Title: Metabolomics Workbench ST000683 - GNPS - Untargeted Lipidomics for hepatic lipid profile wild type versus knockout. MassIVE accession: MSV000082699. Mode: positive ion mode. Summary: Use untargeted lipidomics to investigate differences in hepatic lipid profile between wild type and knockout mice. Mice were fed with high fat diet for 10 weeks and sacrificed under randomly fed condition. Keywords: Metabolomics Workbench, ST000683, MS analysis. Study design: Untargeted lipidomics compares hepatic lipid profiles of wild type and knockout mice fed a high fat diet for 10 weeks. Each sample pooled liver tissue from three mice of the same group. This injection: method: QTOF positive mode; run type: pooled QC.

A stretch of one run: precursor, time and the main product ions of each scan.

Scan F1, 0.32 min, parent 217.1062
Intense, 50-100% | 158.009 / 98.974
Moderate, 10-50% | 157.016
Faint, 0-10% | 200.130 / 200.089 / 199.143 / 199.106 / 189.085 / 182.082 / 176.018 / 175.980 / 173.080 / 158.992 / 158.086 / 157.969 / 157.092 / 156.932 / 155.066 / 129.066 / 128.058 / 115.959 / 111.041 / 97.992 / 74.931 / 71.951 / 59.062 / 54.987

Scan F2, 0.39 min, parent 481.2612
Intense, 50-100% | 316.920 / 300.946 / 218.943 / 136.940
Moderate, 10-50% | 481.258 / 398.924 / 382.950 / 234.916
Faint, 0-10% | 317.114 / 284.969 / 202.968

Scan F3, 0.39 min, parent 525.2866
Intense, 50-100% | 525.287
Moderate, 10-50% | 442.904 / 426.931 / 360.957 / 278.900 / 262.925 / 114.893
Faint, 0-10% | 443.908 / 443.065 / 427.929 / 426.759 / 382.940 / 360.989 / 360.907 / 344.921 / 330.954 / 314.981 / 302.947 / 300.947 / 292.874 / 284.972 / 276.900 / 260.927 / 218.941 / 202.970 / 166.947 / 136.939 / 112.896

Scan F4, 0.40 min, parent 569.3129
Intense, 50-100% | 569.309
Moderate, 10-50% | 471.014 / 307.013 / 292.875 / 276.900
Faint, 0-10% | 486.993 / 486.896 / 412.970 / 405.120 / 405.031 / 389.011 / 330.970 / 330.954 / 322.885 / 314.989 / 306.915 / 300.940 / 294.874 / 291.039 / 278.895 / 218.942 / 208.011 / 193.993 / 166.949 / 165.971 / 136.939 / 114.892 / 112.894

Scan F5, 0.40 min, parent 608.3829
Intense, 50-100% | 608.377 / 510.940 / 510.763 / 428.937 / 346.928 / 330.955 / 316.920 / 294.874 / 292.875 / 166.949 / 136.940 / 112.895
Moderate, 10-50% | 570.821 / 526.738 / 526.228 / 480.928 / 450.808 / 444.905 / 428.763 / 398.917 / 300.950 / 280.897 / 278.901 / 276.903 / 270.828 / 234.918 / 218.944 / 114.891

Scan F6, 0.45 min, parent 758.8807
Intense, 50-100% | 758.880 / 578.900
Moderate, 10-50% | 660.906 / 594.875 / 562.929 / 496.902 / 480.924 / 398.926 / 316.918 / 300.946 / 218.943
Faint, 0-10% | 699.127 / 676.883 / 578.787 / 562.810 / 512.868 / 497.913 / 496.948 / 464.950 / 414.894 / 382.951 / 332.896 / 292.876 / 284.969 / 234.915 / 202.969 / 136.939

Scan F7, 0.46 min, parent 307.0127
Intense, 50-100% | 307.013
Faint, 0-10% | 290.170 / 262.898 / 247.104 / 247.067 / 225.114 / 225.081 / 225.028 / 224.994 / 224.983 / 224.913 / 224.178 / 209.020 / 208.969 / 208.009 / 207.012 / 187.150 / 167.086 / 166.949 / 138.934 / 136.943 / 112.898 / 112.892

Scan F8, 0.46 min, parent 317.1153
Intense, 50-100% | 317.114 / 218.943 / 136.940
Moderate, 10-50% | 234.917
Faint, 0-10% | 299.138

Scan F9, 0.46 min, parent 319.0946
Intense, 50-100% | 319.098
Moderate, 10-50% | 220.940 / 138.938 / 136.940
Faint, 0-10% | 301.142 / 274.909 / 237.033 / 236.913 / 234.916 / 233.037 / 220.898 / 218.945 / 176.876 / 160.900 / 138.993 / 122.924 / 94.930

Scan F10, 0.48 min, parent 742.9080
Intense, 50-100% | 742.913 / 425.132
Moderate, 10-50% | 683.165 / 644.910 / 578.910 / 562.935 / 480.937 / 464.946 / 427.127 / 426.152 / 357.133 / 357.121 / 300.936 / 284.971 / 218.950
Faint, 0-10% | 712.822 / 682.956 / 682.843 / 681.143 / 680.973 / 645.139 / 645.094 / 584.860 / 562.972 / 546.965 / 464.973 / 427.157 / 292.878

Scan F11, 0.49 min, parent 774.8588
Intense, 50-100% | 453.165 / 425.134
Moderate, 10-50% | 714.917 / 676.892 / 676.838 / 616.924 / 610.999 / 610.895 / 595.089 / 594.891 / 578.902 / 535.218 / 497.175 / 496.910 / 427.164 / 427.136 / 389.185 / 330.949 / 316.913 / 234.916 / 136.943
Faint, 0-10% | 714.857 / 654.829 / 624.994 / 453.006 / 414.891 / 389.121 / 218.940

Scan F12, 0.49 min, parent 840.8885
Intense, 50-100% | 455.168 / 454.170 / 427.135
Moderate, 10-50% | 453.164 / 426.139 / 425.133

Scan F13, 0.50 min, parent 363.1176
Intense, 50-100% | 363.120 / 346.021
Moderate, 10-50% | 281.035 / 258.029
Faint, 0-10% | 345.212 / 328.254 / 328.214 / 318.947 / 309.177 / 303.120 / 303.041 / 302.037 / 302.029 / 302.012 / 294.933 / 284.019 / 281.132 / 281.115 / 280.941 / 265.119 / 265.072 / 262.983 / 242.944 / 214.052 / 196.043 / 143.015 / 136.935 / 112.897

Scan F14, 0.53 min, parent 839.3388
Intense, 50-100% | 453.167
Moderate, 10-50% | 839.341 / 425.136

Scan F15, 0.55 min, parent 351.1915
Intense, 50-100% | 351.193
Faint, 0-10% | 335.116 / 333.244 / 333.224 / 333.204 / 333.186 / 333.157 / 316.214 / 316.197 / 307.195 / 298.236 / 293.234 / 291.090 / 283.050 / 269.090 / 269.075 / 269.008 / 268.994 / 267.071 / 252.914 / 251.111 / 251.096 / 209.162 / 207.121 / 197.129 / 186.993 / 157.119 / 104.993

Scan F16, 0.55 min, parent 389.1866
Intense, 50-100% | 106.072 / 105.071
Moderate, 10-50% | 372.310 / 336.266 / 331.035 / 328.979 / 291.066 / 269.109 / 201.048 / 129.056 / 121.067 / 107.075
Faint, 0-10% | 371.271 / 371.248 / 354.254 / 353.261 / 345.015 / 335.227 / 329.157 / 307.145 / 307.121 / 293.178 / 272.967 / 269.137 / 269.128 / 209.086 / 166.080 / 88.114

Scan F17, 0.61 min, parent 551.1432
Intense, 50-100% | 453.166
Moderate, 10-50% | 551.142

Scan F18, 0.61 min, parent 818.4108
Intense, 50-100% | 432.236 / 415.210
Moderate, 10-50% | 818.403 / 404.206 / 387.179
Faint, 0-10% | 281.137 / 135.080 / 119.085

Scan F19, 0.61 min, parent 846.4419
Intense, 50-100% | 432.237 / 415.210
Moderate, 10-50% | 846.440 / 281.138 / 119.085
Faint, 0-10% | 397.201 / 295.117 / 135.080

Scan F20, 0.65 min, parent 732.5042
Intense, 50-100% | 318.300
Moderate, 10-50% | 732.498 / 454.170
Faint, 0-10% | 453.168

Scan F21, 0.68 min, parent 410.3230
Intense, 50-100% | 357.278
Moderate, 10-50% | 410.326 / 375.288
Faint, 0-10% | 393.303 / 339.268 / 321.259 / 247.169 / 243.211 / 215.180 / 195.133

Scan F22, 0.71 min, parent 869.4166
Intense, 50-100% | 455.169 / 454.171
Moderate, 10-50% | 453.167

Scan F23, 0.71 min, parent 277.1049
Intense, 50-100% | 277.108
Moderate, 10-50% | 217.049 / 159.004 / 158.010 / 157.017 / 133.068 / 98.976 / 93.070
Faint, 0-10% | 221.111 / 189.073 / 178.097 / 157.034 / 149.025 / 133.058 / 83.051 / 55.061

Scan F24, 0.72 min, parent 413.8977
Intense, 50-100% | 397.208 / 285.128 / 267.119 / 263.129 / 119.086
Moderate, 10-50% | 379.272 / 341.197 / 323.186 / 280.132 / 279.122 / 267.146 / 135.077 / 134.066 / 133.067
Faint, 0-10% | 396.285 / 379.249 / 280.140 / 261.112 / 135.088 / 120.090

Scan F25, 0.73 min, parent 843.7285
Intense, 50-100% | 453.166
Moderate, 10-50% | 432.237 / 430.212 / 429.264 / 415.210 / 413.195
Faint, 0-10% | 784.161 / 782.212 / 456.194 / 455.198 / 455.160 / 454.164 / 437.210 / 437.201 / 430.170 / 429.902 / 429.299 / 429.234 / 429.174 / 416.206 / 415.237 / 135.081 / 133.062 / 119.089

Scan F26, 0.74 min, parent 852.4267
Intense, 50-100% | 438.197 / 437.193

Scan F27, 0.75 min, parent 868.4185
Intense, 50-100% | 454.171 / 453.166

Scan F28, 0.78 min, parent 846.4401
Intense, 50-100% | 415.211
Moderate, 10-50% | 846.443 / 432.238
Faint, 0-10% | 281.138 / 135.080 / 119.086

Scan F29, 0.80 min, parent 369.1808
Intense, 50-100% | 369.184 / 313.120
Moderate, 10-50% | 257.057
Faint, 0-10% | 175.014 / 133.074 / 83.050

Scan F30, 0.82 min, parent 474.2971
Intense, 50-100% | 59.063
Moderate, 10-50% | 457.224 / 439.248 / 415.212 / 119.085 / 60.066
Faint, 0-10% | 472.762 / 397.202 / 281.141 / 263.128 / 261.113 / 135.080 / 88.113 / 60.083

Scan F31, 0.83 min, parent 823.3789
Intense, 50-100% | 823.380 / 437.194
Moderate, 10-50% | 409.173
Faint, 0-10% | 455.168 / 453.168 / 438.199 / 408.185

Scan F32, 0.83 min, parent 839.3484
Intense, 50-100% | 453.167 / 425.149
Moderate, 10-50% | 839.353
Faint, 0-10% | 455.171 / 454.167 / 437.197 / 424.164

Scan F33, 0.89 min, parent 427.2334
Intense, 50-100% | 427.236
Moderate, 10-50% | 59.063
Faint, 0-10% | 410.321 / 391.315 / 373.311 / 363.316 / 284.181 / 283.173 / 247.158 / 119.086 / 107.050 / 89.059

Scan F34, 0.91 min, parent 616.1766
Intense, 50-100% | 616.174
Moderate, 10-50% | 557.163
Faint, 0-10% | 599.422 / 543.132 / 498.148 / 459.277 / 265.166 / 232.250 / 231.266 / 231.250 / 230.248 / 177.108

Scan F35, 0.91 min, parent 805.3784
Intense, 50-100% | 437.189
Moderate, 10-50% | 805.371 / 391.180
Faint, 0-10% | 421.209 / 407.186

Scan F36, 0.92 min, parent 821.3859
Intense, 50-100% | 821.388 / 437.193 / 407.182
Moderate, 10-50% | 453.167
Faint, 0-10% | 423.159

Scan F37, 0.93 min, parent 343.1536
Intense, 50-100% | 163.075
Moderate, 10-50% | 302.143 / 105.034
Faint, 0-10% | 327.072 / 308.259 / 307.270 / 301.145 / 283.112 / 230.251 / 77.039 / 59.062

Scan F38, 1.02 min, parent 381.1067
Intense, 50-100% | 381.111
Moderate, 10-50% | 103.128 / 102.129
Faint, 0-10% | 363.279 / 321.240 / 321.140 / 321.126 / 260.957 / 252.048 / 251.046 / 239.131 / 185.095 / 172.941 / 149.022

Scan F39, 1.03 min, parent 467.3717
Intense, 50-100% | 467.372 / 449.365 / 431.352 / 413.337
Moderate, 10-50% | 407.173 / 403.354 / 389.343
Faint, 0-10% | 450.342 / 450.148 / 432.339 / 414.321 / 407.247 / 403.372 / 403.336 / 385.340 / 371.325 / 319.256 / 319.225 / 305.241 / 277.217 / 263.193 / 245.195 / 189.163 / 184.065 / 175.144 / 125.099 / 71.059 / 59.065

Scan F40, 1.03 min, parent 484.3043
Intense, 50-100% | 467.371 / 449.363 / 431.350 / 403.358
Moderate, 10-50% | 484.302 / 413.342 / 88.113
Faint, 0-10% | 405.319 / 395.328 / 389.342 / 385.341 / 383.321 / 377.309 / 371.332 / 345.285 / 333.289 / 327.204 / 317.249 / 291.232 / 279.225 / 277.216 / 265.225 / 263.198 / 223.169 / 133.085

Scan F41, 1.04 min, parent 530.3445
Intense, 50-100% | 530.343
Faint, 0-10% | 513.412 / 513.364 / 513.342 / 495.422 / 495.411 / 495.391 / 486.852 / 477.410 / 459.383 / 453.333 / 441.400 / 365.316 / 337.261 / 333.281 / 280.239 / 261.111 / 217.192 / 132.145 / 97.072 / 88.114 / 74.104 / 74.098 / 59.067 / 59.060

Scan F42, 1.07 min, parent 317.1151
Intense, 50-100% | 317.114
Moderate, 10-50% | 300.262 / 282.251 / 256.965
Faint, 0-10% | 282.203 / 281.253 / 274.274 / 264.241 / 257.192 / 256.261 / 254.270 / 254.252 / 246.232 / 196.952 / 133.101 / 95.087 / 81.072 / 69.067 / 57.073

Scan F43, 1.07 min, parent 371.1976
Intense, 50-100% | 371.194 / 59.063
Moderate, 10-50% | 268.258
Faint, 0-10% | 354.163 / 315.143 / 311.041 / 275.279 / 203.143 / 199.146 / 185.132 / 175.015 / 159.113 / 157.103 / 145.103 / 129.054 / 57.073

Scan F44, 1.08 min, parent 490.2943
Intense, 50-100% | 490.291
Moderate, 10-50% | 431.217
Faint, 0-10% | 473.376 / 473.314 / 455.361 / 455.336 / 455.260 / 437.347 / 430.168 / 430.054 / 417.224 / 387.179 / 285.237 / 281.251 / 146.979 / 104.108 / 86.098

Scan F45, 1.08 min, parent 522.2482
Intense, 50-100% | 505.225
Moderate, 10-50% | 487.371 / 479.217 / 449.155 / 393.082 / 385.166 / 265.110 / 244.261 / 105.071
Faint, 0-10% | 520.629 / 505.259 / 504.379 / 468.387 / 463.306 / 461.957 / 402.207 / 399.151 / 393.097 / 237.192 / 186.081 / 119.046

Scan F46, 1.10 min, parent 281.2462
Intense, 50-100% | 151.029 / 150.027 / 149.023
Moderate, 10-50% | 281.250 / 207.091 / 206.090
Faint, 0-10% | 263.242 / 245.228 / 239.144 / 207.128 / 205.087 / 165.126 / 161.023 / 135.081 / 123.038 / 122.030 / 121.028 / 119.085 / 111.117 / 109.104 / 98.978 / 94.038 / 57.074

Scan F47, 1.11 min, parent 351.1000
Intense, 50-100% | 351.099
Faint, 0-10% | 334.303 / 333.277 / 333.256 / 333.204 / 319.225 / 214.035 / 209.172 / 173.130 / 159.117 / 133.072 / 133.062 / 128.952

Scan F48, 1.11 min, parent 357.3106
Intense, 50-100% | 357.307 / 340.175 / 284.111 / 59.064
Moderate, 10-50% | 341.095 / 340.361 / 339.267 / 283.106 / 256.971 / 228.045
Faint, 0-10% | 340.248 / 340.225 / 340.207 / 339.173 / 322.242 / 297.990 / 285.177 / 255.959 / 235.046 / 227.043 / 205.199 / 177.124 / 175.146 / 164.114 / 147.085 / 130.070 / 129.071 / 88.111

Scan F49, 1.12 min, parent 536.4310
Intense, 50-100% | 501.390
Moderate, 10-50% | 519.408 / 519.234 / 483.385 / 465.375 / 399.188 / 393.085 / 277.215 / 223.166
Faint, 0-10% | 519.361 / 478.210 / 449.142 / 405.325 / 405.297 / 391.300 / 389.282 / 375.287 / 371.296 / 295.227 / 281.049 / 251.199 / 205.159 / 171.123 / 163.144 / 149.102 / 133.065 / 119.089 / 105.070

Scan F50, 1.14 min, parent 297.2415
Intense, 50-100% | 280.162 / 150.027 / 149.023
Moderate, 10-50% | 279.232 / 206.089 / 205.087
Faint, 0-10% | 280.191 / 279.167 / 261.229 / 154.097 / 122.031 / 121.028 / 57.072

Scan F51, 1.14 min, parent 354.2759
Intense, 50-100% | 88.112
Moderate, 10-50% | 319.262
Faint, 0-10% | 337.293 / 337.255 / 295.191 / 294.252 / 293.981 / 283.247 / 280.099 / 271.939 / 204.135 / 175.136 / 119.090 / 103.076
